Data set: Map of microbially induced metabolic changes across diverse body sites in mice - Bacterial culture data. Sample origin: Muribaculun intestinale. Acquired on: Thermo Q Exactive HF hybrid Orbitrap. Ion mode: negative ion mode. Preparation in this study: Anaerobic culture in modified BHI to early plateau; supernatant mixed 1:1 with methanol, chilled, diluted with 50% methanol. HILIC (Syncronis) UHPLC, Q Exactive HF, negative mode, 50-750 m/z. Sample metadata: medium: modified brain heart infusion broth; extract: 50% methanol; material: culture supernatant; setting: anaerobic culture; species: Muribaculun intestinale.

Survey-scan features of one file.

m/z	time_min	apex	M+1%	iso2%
333.998	4.83	2.0e5	11	-
179.055	4.84	4.2e6	7	1
215.032	4.84	1.4e6	6	32
110.975	4.84	1.2e5	-	-
225.060	4.85	2.7e6	7	2
161.045	4.85	6.0e5	5	-
119.034	4.85	4.2e5	4	-
61.988	4.86	4.3e6	-	-
242.051	4.86	8.0e5	6	2
113.024	4.86	5.2e5	4	-
71.014	4.86	5.0e5	-	-
112.985	4.90	9.5e5	-	-
312.155	4.90	4.3e5	14	-
197.807	4.90	2.8e5	-	-
215.066	4.91	7.4e5	9	1
101.024	4.91	6.5e5	-	-
195.810	4.92	2.3e5	-	-
199.804	4.92	1.4e5	-	-
171.040	4.95	3.0e5	7	-
115.040	4.95	3.0e5	5	-
115.920	4.95	3.0e5	-	-
267.072	4.97	1.1e6	-	-
146.045	4.97	7.2e5	-	-
190.928	4.97	3.7e5	-	-
146.938	4.97	3.2e5	-	-
99.925	4.97	2.5e5	-	-
188.056	4.98	2.3e5	6	-
312.155	5.00	4.2e5	13	-
268.076	5.00	1.3e5	10	-
257.077	5.03	4.5e5	9	-
290.113	5.06	3.2e5	14	-
157.871	5.06	1.4e5	-	-
298.139	5.07	2.6e5	12	-
283.067	5.07	1.2e5	11	-
200.067	5.10	1.7e5	7	-
170.056	5.10	1.3e5	6	-
190.017	5.15	1.3e5	7	-
275.102	5.16	1.8e6	15	1
455.165	5.17	2.4e5	19	-
494.260	5.18	1.0e6	24	2
91.003	5.18	4.7e5	-	-
231.930	5.19	4.5e5	-	-
132.867	5.20	3.9e5	-	-
224.802	5.20	3.7e5	-	-
134.864	5.20	2.5e5	-	-
257.113	5.20	1.8e5	10	-
519.156	5.20	1.7e5	22	-
134.865	5.20	1.7e5	-	-
179.055	5.21	6.9e6	6	1
259.074	5.21	5.0e6	11	4
225.061	5.21	4.5e6	8	2
89.024	5.21	3.2e6	-	-
215.032	5.21	2.0e6	6	33
101.024	5.21	1.1e6	4	-
161.045	5.21	9.5e5	6	1
113.024	5.21	8.9e5	5	-
439.137	5.21	7.7e5	17	4
119.034	5.21	7.2e5	4	-
71.014	5.21	6.8e5	2	-
143.034	5.21	6.2e5	7	-
264.071	5.21	4.8e5	-	-
59.013	5.21	4.7e5	-	-
269.086	5.21	4.4e5	9	2
327.062	5.21	2.4e5	12	4
131.034	5.21	2.0e5	4	-
87.008	5.21	1.6e5	-	-
149.045	5.21	1.2e5	5	-
226.801	5.21	1.2e5	-	-
126.904	5.23	6.4e5	-	-
242.051	5.23	1.9e5	7	-
57.975	5.25	2.7e5	-	-
128.959	5.25	1.9e5	-	-
157.871	5.26	2.3e5	-	-
146.923	5.26	1.9e5	-	-
85.029	5.28	1.4e5	4	-
242.077	5.29	5.7e5	9	1
173.008	5.29	5.3e5	5	-
298.139	5.29	3.4e5	12	-
129.019	5.29	2.0e5	4	-
231.097	5.29	1.5e5	8	-
256.058	5.31	2.3e5	9	28
266.087	5.33	1.8e5	8	-
192.928	5.35	1.9e5	3	35
330.103	5.36	7.7e5	-	-
157.871	5.36	4.9e5	1	30
178.880	5.39	6.5e5	2	45
112.051	5.40	1.6e5	3	-
214.082	5.42	3.6e5	8	-
184.072	5.42	1.6e5	6	-
395.192	5.43	6.0e5	18	2
314.113	5.45	8.2e5	18	1
199.072	5.46	1.0e7	9	1
399.150	5.46	8.3e5	16	1
267.059	5.46	5.6e5	9	-
201.051	5.46	4.0e5	6	-
284.087	5.46	2.3e5	9	-
379.134	5.46	2.2e5	12	-
262.067	5.46	1.2e5	7	-
330.111	5.48	2.6e5	13	7
278.997	5.48	1.5e5	8	104
176.816	5.48	1.4e5	-	-
80.916	5.49	3.7e5	-	-
78.919	5.49	3.5e5	-	-
201.821	5.49	2.7e5	-	-
178.815	5.49	1.9e5	-	-
222.764	5.49	1.3e5	-	-
199.823	5.50	1.9e5	-	-
243.061	5.52	5.6e5	10	1
277.154	5.53	2.0e5	13	-
351.092	5.53	1.5e5	11	-
61.988	5.56	2.2e5	-	-
243.170	5.57	1.2e6	12	-
256.093	5.57	3.1e5	9	-
298.139	5.57	2.1e5	13	-
267.071	5.59	4.3e5	9	-
214.082	5.59	4.3e5	8	-
57.975	5.59	2.2e5	-	-
184.072	5.59	1.7e5	8	-
302.098	5.59	1.7e5	11	4
274.948	5.60	1.6e5	-	-
87.023	5.60	1.3e5	-	-
342.238	5.60	1.3e5	18	-
89.013	5.60	1.2e5	-	-
167.020	5.61	2.0e5	4	-
87.008	5.63	1.9e7	0	1
88.012	5.63	6.0e5	-	-
370.160	5.63	5.5e5	15	-
372.114	5.63	3.6e5	12	-
212.980	5.63	1.4e5	-	-
197.006	5.64	1.4e6	7	-
126.935	5.64	2.1e5	-	-
128.932	5.64	1.2e5	-	-
154.995	5.65	8.3e5	4	-
157.871	5.65	4.3e5	1	41
144.967	5.65	1.4e5	-	-
284.124	5.66	2.1e5	13	-
263.139	5.69	1.9e5	13	-
155.873	5.72	1.3e6	-	-
181.071	5.73	2.9e5	7	-
269.086	5.73	1.5e5	10	-
328.150	5.73	1.2e5	-	-
308.097	5.79	2.5e5	8	-
305.098	5.79	1.6e5	10	-
339.152	5.80	1.6e5	14	-
229.155	5.81	4.9e6	12	1
297.142	5.81	2.0e5	10	-
314.171	5.81	1.3e5	13	-
356.181	5.82	1.7e5	17	-
342.165	5.82	1.6e5	16	-
291.097	5.83	6.1e5	14	-
416.129	5.83	2.5e5	16	-
370.160	5.86	4.2e5	17	-
150.041	5.87	2.0e5	5	-
328.150	5.88	6.9e5	14	1
232.938	5.91	2.7e5	5	-
134.865	5.91	1.3e5	-	-
241.093	5.91	1.3e5	9	-
612.286	5.94	1.3e5	29	4
249.134	5.97	6.2e5	11	1
441.197	6.00	2.3e5	19	-
326.207	6.02	2.1e5	16	-
443.176	6.03	1.5e5	18	-
277.154	6.04	1.6e5	14	-
425.275	6.04	1.2e5	23	-
132.867	6.07	3.1e5	-	-
134.864	6.07	1.8e5	-	-
453.197	6.08	1.3e6	22	1
102.948	6.08	1.9e5	-	-
475.179	6.08	1.7e5	20	-
227.139	6.10	1.1e6	12	1
146.938	6.11	1.0e6	-	-
356.145	6.11	2.3e5	14	-
190.928	6.15	1.5e6	2	1
168.066	6.16	6.6e5	8	-
215.139	6.19	4.8e5	9	-
282.083	6.21	4.7e5	11	-
185.045	6.21	2.9e5	8	-
185.056	6.21	2.2e5	6	-
261.126	6.22	2.0e5	10	4
328.150	6.22	1.7e5	15	-
350.070	6.22	1.3e5	11	-
157.011	6.26	1.2e5	4	-
258.914	6.27	3.3e5	-	-
290.970	6.31	1.2e5	7	-
178.880	6.33	8.8e5	-	-
180.878	6.33	4.0e5	-	-
113.007	6.33	1.6e5	-	-
394.889	6.36	5.1e5	-	-
462.876	6.36	1.3e5	10	12
248.959	6.37	6.3e6	-	-
316.946	6.37	4.6e6	5	2
452.921	6.37	1.6e6	8	3
233.103	6.37	1.5e6	11	-
520.908	6.37	9.2e5	9	-
326.902	6.37	3.4e5	5	-
354.007	6.37	2.3e5	14	40
385.937	6.37	1.5e5	-	-
112.985	6.39	3.2e7	0	1
113.988	6.39	6.6e5	-	-
656.882	6.39	2.3e5	12	5
